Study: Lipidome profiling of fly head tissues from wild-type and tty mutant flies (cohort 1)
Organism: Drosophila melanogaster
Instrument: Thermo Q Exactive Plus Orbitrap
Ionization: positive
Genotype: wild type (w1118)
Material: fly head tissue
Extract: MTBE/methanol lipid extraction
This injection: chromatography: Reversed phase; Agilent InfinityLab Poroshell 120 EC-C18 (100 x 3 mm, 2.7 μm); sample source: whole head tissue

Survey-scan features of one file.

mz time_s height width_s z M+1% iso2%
738.625 969 9.5e4 11 1 65 -
370.201 969 9.5e4 4 - - -
536.476 969 8.8e4 5 - - -
785.736 969 8.5e4 7 - - -
867.684 969 8.4e4 4 - - -
819.988 969 8.2e4 6 - - -
564.507 969 7.9e4 7 - - -
908.791 969 7.7e4 10 - - -
791.714 969 7.7e4 7 - - -
813.660 969 7.6e4 5 - - -
352.306 969 7.4e4 4 - - -
324.274 969 6.6e4 6 - - -
893.799 969 6.5e4 4 - - -
763.663 969 6.2e4 6 - - -
509.457 969 6.0e4 6 - - -
504.353 969 5.8e4 6 - - -
326.253 969 5.7e4 12 - - -
575.466 969 5.7e4 8 - - -
577.510 969 4.9e4 5 - - -
445.278 969 9.9e4 4 - - -
416.243 969 7.6e4 9 - - -
878.781 970 2.2e5 10 - - -
892.796 970 1.2e5 5 - - -
904.796 971 1.7e5 5 1 72 -
867.785 971 9.6e4 4 - - -
877.768 971 9.1e4 21 - - -
599.504 971 6.8e4 10 - - -
934.807 971 5.4e4 7 - - -
829.729 971 1.2e5 11 1 77 -
902.780 971 7.6e4 7 1 81 -
561.488 971 5.3e4 6 - - -
407.045 972 5.5e4 4 - - -
920.792 972 6.1e4 6 - - -
566.587 973 5.5e4 6 - - -
855.744 973 8.3e4 3 - - -
646.011 973 5.2e4 8 - - -
877.726 974 2.9e5 8 - - -
926.802 974 2.9e5 5 - - -
884.771 974 2.7e5 9 - - -
478.389 974 2.7e5 4 1 30 -
839.710 974 2.6e5 3 1 40 24
885.774 974 2.6e5 3 - - -
377.320 974 2.1e5 4 1 24 -
506.421 974 1.7e5 4 1 38 -
730.575 974 1.5e5 4 1 49 -
714.652 974 1.4e5 3 - - -
563.504 974 1.2e5 5 - - -
801.696 974 1.2e5 3 1 62 -
728.559 974 1.0e5 4 1 66 -
327.008 974 9.6e4 11 - - -
982.881 974 8.5e4 6 - - -
625.969 974 7.0e4 9 - - -
531.890 974 6.8e4 3 - - -
593.530 974 6.7e4 5 - - -
894.740 974 6.0e4 5 - - -
747.724 974 5.9e4 6 - - -
782.687 974 5.7e4 4 - - -
352.306 974 5.7e4 6 - - -
759.573 974 5.7e4 5 - - -
382.316 974 5.6e4 6 - - -
857.829 974 5.6e4 6 - - -
356.279 974 5.4e4 6 - - -
344.157 974 5.3e4 6 - - -
472.436 974 4.6e5 3 - - -
913.892 974 4.4e5 4 1 73 -
533.885 974 4.3e5 3 - - -
500.371 974 3.9e5 3 1 32 -
367.336 974 3.8e5 3 1 28 -
837.737 974 3.7e5 3 - - -
899.876 974 3.7e5 3 1 67 -
434.311 974 3.0e5 4 1 27 -
458.420 974 2.9e5 4 - - -
594.944 974 2.8e5 3 - - -
752.677 974 2.4e5 3 1 57 -
381.351 974 2.3e5 4 - - -
804.709 974 2.2e5 3 1 68 -
364.233 974 2.0e5 4 - - -
742.683 974 2.0e5 3 - - -
888.766 974 1.9e5 4 1 66 -
744.554 974 1.9e5 4 1 57 -
383.204 974 1.9e5 4 1 25 -
535.884 974 1.8e5 4 - - -
589.948 974 1.8e5 4 - - -
718.539 974 1.7e5 4 - - -
372.319 974 1.7e5 6 - - -
577.487 974 1.5e5 4 - - -
307.248 974 1.5e5 3 - - -
566.912 974 1.5e5 5 - - -
755.696 974 1.5e5 3 - - -
368.264 974 1.4e5 5 - - -
331.209 974 1.4e5 5 - - -
742.538 974 1.4e5 4 - - -
451.019 974 1.2e5 5 - - -
530.443 974 1.2e5 5 - - -
564.989 974 1.2e5 3 - - -
865.725 974 1.1e5 5 - - -
684.203 974 1.1e5 5 - - -
318.191 974 1.1e5 3 - - -
968.864 974 1.1e5 4 1 59 -
438.379 974 9.6e4 3 - - -
339.345 974 9.6e4 7 - - -
329.005 974 9.3e4 6 - - -
822.008 974 9.2e4 7 - - -
601.520 974 9.2e4 3 - - -
420.319 974 9.0e4 6 - - -
854.745 974 8.3e4 4 - - -
685.617 974 8.0e4 4 - - -
432.332 974 7.5e4 3 - - -
537.916 974 7.5e4 6 - - -
393.315 974 7.2e4 4 - - -
842.723 974 7.0e4 4 - - -
378.358 974 6.9e4 5 - - -
354.285 974 6.3e4 3 - - -
363.228 974 6.0e4 5 - - -
455.388 974 6.0e4 4 - - -
928.809 974 5.9e4 5 - - -
465.296 974 5.4e4 8 - - -
428.891 974 5.1e4 11 - - -
843.683 975 6.2e4 4 - - -
832.241 975 5.5e4 9 - - -
927.805 976 1.8e5 4 - - -
366.264 976 1.2e5 5 - - -
552.507 976 8.5e4 8 - - -
400.254 976 8.3e4 5 - - -
952.816 976 7.5e4 8 - - -
388.212 976 5.7e4 4 - - -
853.767 976 1.2e5 6 - - -
880.796 978 1.8e5 12 - - -
922.806 978 7.4e4 5 - - -
435.315 979 5.3e4 3 - - -
915.900 980 8.9e4 8 - - -
492.405 981 5.1e5 2 1 27 -
430.259 981 4.4e5 2 - - -
523.472 981 4.3e5 2 1 33 -
867.820 981 3.7e5 2 - - -
533.885 981 3.5e5 5 - - -
478.389 981 3.2e5 2 - - -
712.645 981 3.1e5 5 - - -
845.743 981 3.1e5 2 - - -
765.680 981 3.1e5 3 - - -
434.311 981 3.1e5 5 - - -
520.436 981 3.1e5 5 - - -
807.727 981 3.0e5 5 - - -
812.762 981 2.9e5 3 - - -
833.742 981 2.8e5 3 - - -
828.793 981 2.7e5 3 - - -
621.974 981 2.5e5 3 - - -
831.744 981 2.2e5 8 - - -
805.729 981 2.1e5 5 - - -
501.408 981 2.0e5 7 - - -
799.749 981 1.8e5 3 - - -
778.692 981 1.8e5 6 - - -
464.293 981 1.8e5 5 - - -
852.728 981 1.6e5 5 - - -
451.019 981 1.6e5 2 - - -
313.273 981 1.5e5 3 - - -
521.456 981 1.4e5 5 - - -
684.203 981 1.4e5 3 - - -
849.559 981 1.4e5 2 1 71 -
445.278 981 1.3e5 3 - - -
603.535 981 1.3e5 9 - - -
534.452 981 1.2e5 3 - - -
306.264 981 1.2e5 4 - - -
847.992 981 1.0e5 8 - - -
870.703 981 9.2e4 5 - - -
719.541 981 8.5e4 4 - - -
823.511 981 8.3e4 9 - - -
924.786 981 7.7e4 3 - - -
332.331 981 6.7e4 6 - - -
438.379 981 6.4e4 5 - - -
500.371 982 5.1e5 5 - - -
880.761 982 3.8e5 6 1 50 28
890.781 982 3.5e5 2 - - -
529.440 982 3.4e5 5 1 47 -
506.421 982 3.1e5 4 - - -
591.947 982 2.4e5 3 - - -
610.184 982 2.1e5 2 - - -
473.439 982 1.8e5 5 - - -
543.456 982 1.8e5 4 - - -
551.504 982 1.7e5 9 - - -
595.941 982 1.7e5 3 - - -
685.203 982 1.5e5 3 - - -
758.569 982 1.4e5 6 - - -
808.702 982 1.4e5 6 - - -
561.916 982 1.4e5 5 - - -
654.000 982 1.4e5 3 - - -
487.393 982 1.2e5 5 - - -
455.388 982 1.2e5 2 - - -
502.411 982 1.2e5 6 - - -
329.247 982 1.1e5 3 - - -
625.969 982 1.1e5 5 - - -
921.831 982 1.1e5 3 - - -
894.813 982 1.1e5 6 - - -
948.822 982 1.0e5 7 - - -
881.800 982 1.0e5 12 - - -
896.754 982 1.0e5 6 - - -
759.223 982 9.8e4 5 - - -
738.625 982 9.3e4 10 - - -
531.890 982 8.2e4 5 - - -
366.264 982 7.6e4 3 - - -
